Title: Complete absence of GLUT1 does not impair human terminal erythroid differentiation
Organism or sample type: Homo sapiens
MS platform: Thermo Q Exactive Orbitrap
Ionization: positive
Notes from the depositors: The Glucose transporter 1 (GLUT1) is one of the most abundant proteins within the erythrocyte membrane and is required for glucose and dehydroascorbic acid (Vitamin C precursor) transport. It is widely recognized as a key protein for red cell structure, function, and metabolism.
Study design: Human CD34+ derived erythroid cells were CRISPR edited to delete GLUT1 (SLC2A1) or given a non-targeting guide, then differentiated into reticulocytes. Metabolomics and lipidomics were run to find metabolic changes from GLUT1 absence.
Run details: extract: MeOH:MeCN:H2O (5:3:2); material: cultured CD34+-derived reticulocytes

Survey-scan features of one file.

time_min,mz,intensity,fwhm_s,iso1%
4.70,89.072,1.1e4,12,-
4.70,137.059,1.1e4,4,-
4.70,179.107,9.8e3,4,-
4.70,74.069,9.5e3,15,-
4.70,163.998,9.0e3,5,-
4.71,88.113,1.2e4,11,-
4.72,163.075,1.0e4,24,-
4.72,362.985,8.8e3,4,-
4.72,324.217,8.6e3,4,-
4.72,555.176,8.6e3,5,-
4.73,90.009,2.4e4,5,-
4.73,97.029,9.4e3,6,-
4.74,166.943,9.5e3,4,-
4.74,101.024,8.5e3,5,-
4.75,138.066,1.3e4,20,-
4.75,119.082,1.1e4,20,-
4.75,115.039,1.1e4,11,-
4.75,221.153,1.0e4,21,-
4.76,153.959,1.1e4,7,-
4.76,165.091,1.0e4,8,-
4.76,450.018,9.2e3,16,-
4.76,269.247,9.1e3,9,-
4.76,429.040,9.0e3,12,-
4.77,90.009,2.9e4,5,-
4.77,130.017,1.1e4,5,-
4.77,140.985,1.1e4,4,-
4.77,91.051,9.5e3,9,-
4.77,538.163,9.3e3,13,-
4.78,115.050,1.2e4,20,-
4.78,151.148,1.1e4,10,-
4.78,213.159,9.3e3,12,-
4.78,79.520,9.0e3,3,-
4.80,313.273,1.3e4,7,-
4.80,97.077,1.2e4,12,-
4.80,195.123,9.1e3,4,-
4.80,89.072,8.8e3,7,-
4.81,217.066,1.1e4,9,-
4.81,115.087,9.3e3,3,-
4.81,117.055,8.5e3,3,-
4.81,213.148,8.5e3,8,-
4.81,126.066,8.3e3,6,-
4.82,97.029,9.6e3,8,-
4.82,84.064,9.2e3,5,-
4.83,88.933,1.1e4,10,-
4.83,555.176,8.6e3,6,-
4.83,88.504,1.1e4,3,-
4.86,195.138,9.8e3,4,-
4.87,362.985,9.9e3,11,-
4.89,130.017,8.1e3,6,-
4.90,324.216,1.1e4,6,-
4.90,88.504,1.0e4,4,-
4.90,179.107,9.5e3,6,-
4.91,83.039,7.9e3,3,-
4.93,91.058,8.9e3,7,-
4.93,119.086,8.6e3,7,-
4.94,181.122,8.4e3,6,-
4.94,165.091,7.2e3,3,-
4.95,187.960,8.1e3,2,-
4.95,78.501,7.5e3,4,-
